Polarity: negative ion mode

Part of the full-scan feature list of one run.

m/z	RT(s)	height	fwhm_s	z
144.922	862	3.0e1	16	-
216.854	863	1.3e1	4	-
823.486	863	2.2e1	4	-
217.857	863	7.1e0	4	-
137.009	864	1.4e1	4	-
775.484	864	1.2e1	4	-
925.230	864	1.1e1	5	-
1013.591	864	8.1e0	4	-
405.267	865	3.4e1	3	-
293.177	865	1.8e1	4	-
129.934	865	6.1e0	7	-
174.866	865	1.9e1	6	-
824.490	865	9.1e0	5	-
485.284	866	2.6e1	4	-
125.928	866	2.6e1	10	-
821.484	866	1.7e1	5	-
174.828	866	9.8e0	5	-
170.834	866	2.7e1	12	-
137.007	866	2.1e1	4	-
447.260	866	2.0e1	8	-
421.217	866	1.2e1	2	-
197.862	866	1.0e1	5	-
164.833	866	8.1e0	4	-
125.902	866	8.1e0	3	-
120.896	866	5.1e0	3	-
118.924	867	1.5e1	4	-
162.841	867	1.2e1	5	-
101.933	867	1.8e1	5	-
125.875	867	7.1e0	4	-
113.927	868	1.5e1	9	-
112.986	868	1.5e1	2	-
216.861	868	1.4e1	6	-
172.833	869	2.4e1	13	-
481.334	869	6.1e0	4	-
405.274	870	3.2e1	5	-
136.893	870	2.5e1	18	-
557.340	870	8.1e0	6	-
168.839	871	1.9e1	14	-
137.010	871	1.5e1	8	-
199.852	872	3.3e1	8	-
102.934	872	2.1e1	3	-
421.229	872	1.4e1	6	-
743.494	872	7.1e0	4	-
405.267	873	3.9e1	10	-
214.860	873	7.1e0	4	-
163.869	874	4.8e0	5	-
113.928	874	1.5e1	3	-
200.860	875	2.5e1	12	-
811.485	875	9.1e0	3	-
272.792	875	8.1e0	6	-
117.928	875	4.5e1	80	-
208.823	875	1.3e1	2	-
656.401	875	1.0e1	5	-
877.406	876	9.1e0	3	-
822.467	876	3.8e1	6	-
118.930	876	1.6e1	4	-
125.931	877	2.3e1	9	-
777.479	877	1.7e1	4	-
655.424	877	3.7e1	7	-
965.539	877	8.0e0	3	-
216.856	878	1.8e1	4	-
137.006	878	1.5e1	4	-
167.869	878	5.1e0	5	-
144.921	879	2.8e1	10	-
101.931	879	2.3e1	7	-
135.895	879	1.2e1	3	-
146.927	879	7.9e0	5	-
102.939	880	1.8e1	9	-
1012.557	880	1.5e1	7	-
170.839	881	3.0e1	7	-
183.858	881	8.9e0	7	-
199.849	881	4.4e1	10	-
178.858	881	9.4e0	4	-
101.926	882	1.7e1	3	-
118.932	882	1.7e1	6	-
197.851	882	1.3e1	6	-
197.810	882	1.0e1	6	-
114.937	883	2.1e1	15	-
410.252	883	7.1e0	6	-
142.942	883	6.1e0	5	-
170.835	884	2.1e1	6	-
707.469	884	1.8e1	4	-
925.223	884	1.3e1	4	-
172.831	885	2.2e1	3	-
123.903	885	1.0e1	6	-
129.929	885	5.1e0	5	-
117.928	885	4.4e1	11	-
765.454	885	4.3e1	4	-
118.927	885	1.7e1	4	-
113.927	886	1.3e1	3	-
407.266	886	1.2e1	4	-
705.444	886	1.6e1	5	-
132.899	886	7.1e0	3	-
136.891	887	2.8e1	3	-
120.897	887	9.1e0	6	-
274.787	887	1.5e1	3	-
681.458	887	1.2e1	4	-
767.470	887	1.0e1	5	-
777.479	888	1.7e1	4	-
485.282	888	2.8e1	5	-
719.450	888	1.5e1	3	-
199.851	889	4.3e1	7	-
162.836	889	8.4e0	3	-
169.881	889	8.1e0	6	-
757.442	889	8.1e0	4	-
775.466	890	2.0e1	7	-
118.933	890	1.4e1	5	-
135.898	890	1.3e1	5	-
174.869	890	1.8e1	4	-
197.858	890	1.1e1	7	-
119.915	891	4.2e0	3	-
270.864	891	1.3e1	4	-
170.835	892	2.2e1	6	-
174.830	892	1.3e1	6	-
306.760	892	6.1e0	4	-
915.414	892	5.7e0	5	-
421.227	892	2.2e1	9	-
713.183	892	1.7e1	6	-
195.804	893	8.1e0	4	-
123.906	894	9.9e0	3	-
160.846	894	8.1e0	6	-
112.988	894	1.6e1	6	-
118.931	894	1.6e1	5	-
114.929	894	1.6e1	3	-
138.894	894	8.1e0	5	-
805.486	896	3.9e1	4	-
741.446	896	1.3e1	6	-
699.468	897	9.1e0	5	-
136.892	898	3.7e1	4	-
197.862	898	1.6e1	4	-
447.253	898	9.5e0	4	-
126.932	898	9.1e0	5	-
325.189	898	4.4e1	26	-
406.272	898	1.9e1	4	-
125.929	899	3.2e1	20	-
101.933	900	3.1e1	16	-
714.198	900	1.2e1	7	-
102.935	901	2.1e1	7	-
485.290	902	2.8e1	7	-
123.904	902	1.3e1	6	-
274.790	902	1.6e1	7	-
777.490	902	1.2e1	3	-
210.825	903	1.7e1	11	-
114.934	903	2.2e1	11	-
764.567	904	6.1e0	5	-
174.866	905	3.1e1	6	-
967.563	905	3.1e1	5	-
197.856	905	1.8e1	5	-
650.248	905	9.1e0	4	-
120.901	905	8.1e0	6	-
118.902	905	1.3e1	5	-
198.858	905	1.1e1	4	-
234.822	906	1.4e1	3	-
370.796	906	1.0e1	5	-
821.461	906	4.4e1	2	-
713.174	906	2.6e1	8	1
421.225	906	2.5e1	19	-
805.513	906	2.3e1	4	-
713.188	907	1.9e1	8	-
241.795	907	1.0e1	4	-
823.484	907	3.5e1	9	-
967.549	908	2.9e1	4	-
390.707	908	1.0e1	3	-
135.895	908	9.1e0	5	-
777.469	908	3.0e1	4	-
406.273	908	3.0e1	6	-
735.460	908	1.8e1	4	-
218.828	908	1.2e1	5	-
293.179	909	4.1e1	3	-
952.601	909	1.8e1	4	-
485.283	909	4.5e1	10	-
125.932	909	4.0e1	8	-
201.853	909	2.1e1	8	-
1070.543	909	1.0e1	6	-
714.200	910	1.0e1	3	-
670.541	910	6.4e0	4	-
951.571	910	3.1e1	10	-
138.890	910	9.1e0	5	-
101.932	911	3.9e1	4	-
234.819	911	1.7e1	8	-
102.937	911	1.6e1	4	-
263.166	911	1.4e1	5	-
325.184	911	3.8e1	3	-
997.581	911	2.8e1	6	-
184.868	912	1.8e1	4	-
299.782	912	1.7e1	3	-
283.790	912	1.6e1	4	-
288.784	912	9.1e0	4	-
796.477	912	7.2e0	6	-
481.352	912	9.1e0	3	-
681.462	913	2.0e1	5	-
925.250	913	1.9e1	7	-
169.882	914	8.1e0	6	-
114.935	915	3.7e1	56	-
310.741	915	1.7e1	9	-
112.985	915	3.1e1	8	-
118.930	915	2.6e1	4	-
713.186	915	2.0e1	7	-
123.905	915	1.3e1	10	-
293.182	916	3.5e1	8	-
102.936	916	1.9e1	8	-
136.893	917	4.3e1	38	-
190.862	917	1.4e1	4	-
135.897	917	1.2e1	7	-
995.572	918	3.4e1	5	-
208.829	918	2.5e1	9	-
341.722	918	1.2e1	6	-
485.286	918	2.7e1	6	-
290.779	918	1.6e1	4	-
310.750	918	1.2e1	3	-
949.552	919	4.2e1	8	-
559.232	919	1.9e1	5	-
797.449	919	1.7e1	7	-
683.484	919	7.2e0	5	-
126.929	920	7.6e0	5	-
795.456	920	3.0e1	5	-
926.204	920	9.1e0	6	-
201.851	921	1.9e1	4	-
458.333	921	8.1e0	3	-
311.163	921	1.0e1	6	-
777.470	922	2.0e1	4	-
457.318	922	3.6e1	9	-
325.188	923	3.9e1	9	-
101.932	923	3.6e1	9	-
234.813	923	1.5e1	6	-
174.869	924	2.6e1	8	-
272.781	924	1.7e1	3	-
669.501	924	1.6e1	3	-
214.863	924	1.0e1	4	-
274.791	925	2.9e1	20	-
485.287	925	2.4e1	5	-
308.741	925	2.0e1	5	-
795.532	925	1.6e1	4	-
174.864	925	2.8e1	7	-
705.446	925	1.5e1	4	-
326.195	926	9.9e0	5	-
850.516	926	1.8e1	5	-
763.501	926	1.6e1	3	-
310.753	926	1.5e1	7	-
374.726	927	2.0e1	3	-
376.706	927	1.3e1	4	-
492.103	927	9.5e0	6	-
406.265	928	3.0e1	6	-
741.483	928	1.1e1	4	-
927.246	928	1.0e1	3	-
208.829	928	2.2e1	3	-
837.480	929	2.5e1	5	-
713.179	929	2.3e1	9	-
451.353	929	8.9e0	4	-
693.540	929	7.1e0	3	-
760.478	930	3.9e1	5	-
293.181	930	3.1e1	7	-
102.930	930	1.5e1	3	-
118.929	930	3.2e1	19	-
569.378	930	7.1e0	5	-
849.506	931	3.0e1	9	-
172.871	931	1.5e1	5	-
339.206	931	1.1e1	6	-
201.856	932	3.5e1	12	-
135.896	932	1.7e1	5	-
425.104	932	9.1e0	4	-
169.873	933	1.7e1	5	-
795.506	933	1.7e1	4	-
925.241	933	1.5e1	6	-
310.748	933	1.3e1	3	-
125.896	933	7.5e0	5	-
171.869	933	6.1e0	4	-
627.448	933	3.6e1	4	1
457.315	933	1.4e1	4	-
202.862	933	9.4e0	7	-
142.944	933	7.1e0	4	-
628.575	933	7.1e0	4	-
272.797	934	1.9e1	7	-
214.864	934	1.2e1	7	-
377.714	934	1.0e1	7	-
637.145	934	1.1e1	6	-
197.861	935	1.5e1	4	-
189.853	935	1.5e1	7	-
276.791	935	1.9e1	6	-
374.714	935	1.6e1	4	-
171.869	936	6.1e0	4	-
325.186	936	3.7e1	13	-
406.280	936	3.0e1	7	-
531.111	936	1.2e1	6	-
187.852	936	9.1e0	8	-
339.198	937	1.0e1	4	-
308.752	937	2.9e1	6	-
925.234	937	2.1e1	5	-
805.607	937	1.7e1	4	-
341.728	937	8.6e0	3	-
849.496	938	1.7e1	5	-
425.266	938	1.2e1	6	-
141.927	938	8.8e0	3	-
192.831	938	8.1e0	4	-
174.869	939	2.7e1	6	-
293.185	939	3.6e1	6	-
274.789	939	2.8e1	6	-
341.721	940	1.5e1	7	-
198.864	940	1.5e1	12	-
714.178	940	1.4e1	3	-
113.929	941	3.4e1	8	-
627.449	941	1.4e1	6	-
198.869	941	1.3e1	4	-
400.714	941	6.1e0	3	-
485.285	941	2.9e1	7	-
1001.267	941	9.2e0	3	-
375.709	942	1.4e1	3	-
713.183	942	2.7e1	5	-
457.325	942	2.5e1	8	-
102.935	942	1.7e1	8	-
421.231	942	1.7e1	3	-
263.168	942	1.5e1	5	-
308.757	943	2.0e1	5	-
272.796	943	1.9e1	10	-
293.177	943	3.3e1	5	-
201.856	943	3.0e1	6	-
471.338	943	1.5e1	3	-
823.485	944	1.0e1	7	-
710.575	944	1.0e1	5	-
162.843	944	9.1e0	6	-
135.895	944	1.4e1	5	-
714.192	945	1.9e1	3	-
202.860	945	1.5e1	4	-
190.863	945	9.1e0	5	-
316.781	946	1.4e1	6	-
167.869	946	1.2e1	6	-
714.507	946	9.1e0	5	-
118.925	947	2.7e1	7	-
486.294	947	1.6e1	5	-
599.385	947	1.6e1	6	-
960.572	947	3.1e1	6	-
961.598	947	1.7e1	5	-
494.103	947	1.4e1	5	-
806.613	948	2.0e1	3	-
739.505	948	7.1e0	3	-
325.188	948	3.7e1	5	-
446.167	949	1.2e1	3	-
807.488	949	2.4e1	6	-
613.408	950	2.8e1	5	-
681.442	950	1.5e1	4	-
808.478	950	1.4e1	6	-
172.859	950	1.2e1	5	-
102.939	950	2.2e1	6	-
263.169	951	2.1e1	4	-
713.171	951	2.0e1	9	-
481.337	951	1.3e1	4	-
410.690	951	8.0e0	4	-
217.857	952	1.7e1	4	-
263.160	952	1.4e1	5	-
713.191	952	2.7e1	4	-
949.559	952	1.8e1	5	-
210.821	953	1.6e1	3	-
787.502	953	1.4e1	6	-
276.788	953	1.3e1	3	-
915.616	953	1.1e1	4	-
339.207	953	1.0e1	3	-
847.496	953	1.0e1	5	-
125.929	953	4.3e1	23	1
136.892	953	3.8e1	13	-
185.868	953	1.1e1	4	-
851.518	953	1.1e1	4	-
202.862	953	1.1e1	5	-
849.500	954	2.3e1	5	-
465.341	954	2.0e1	4	-
274.795	954	1.9e1	6	-
160.841	954	1.0e1	4	-
118.930	954	1.5e1	7	-
691.522	954	1.3e1	6	-
123.903	954	7.2e0	5	-
145.930	955	1.2e1	6	-
457.328	955	9.1e0	4	-
118.904	955	1.7e1	9	-
381.178	956	2.2e1	3	-
135.898	956	1.2e1	4	-
174.869	956	1.7e1	6	-
374.722	956	1.2e1	8	-
114.937	957	2.5e1	22	-
210.820	957	1.3e1	3	-
485.291	958	3.1e1	5	-
341.718	958	1.1e1	5	-
293.184	958	3.5e1	5	-
118.924	958	1.8e1	6	-
789.514	959	2.9e1	5	-
807.493	959	2.8e1	4	-
453.339	959	2.6e1	4	-
805.609	959	2.4e1	7	-
197.860	959	1.9e1	8	-
306.750	959	1.4e1	4	-
113.927	960	4.2e1	28	-
705.479	960	1.3e1	4	-
325.187	960	3.3e1	13	-
137.896	960	8.1e0	4	-
293.182	961	3.3e1	2	-
395.300	961	2.1e1	5	-
499.354	961	2.0e1	4	-
808.495	961	1.6e1	3	-
837.488	961	2.4e1	8	-
425.371	961	1.8e1	5	-
406.275	962	4.4e1	11	-
805.628	962	2.2e1	6	-
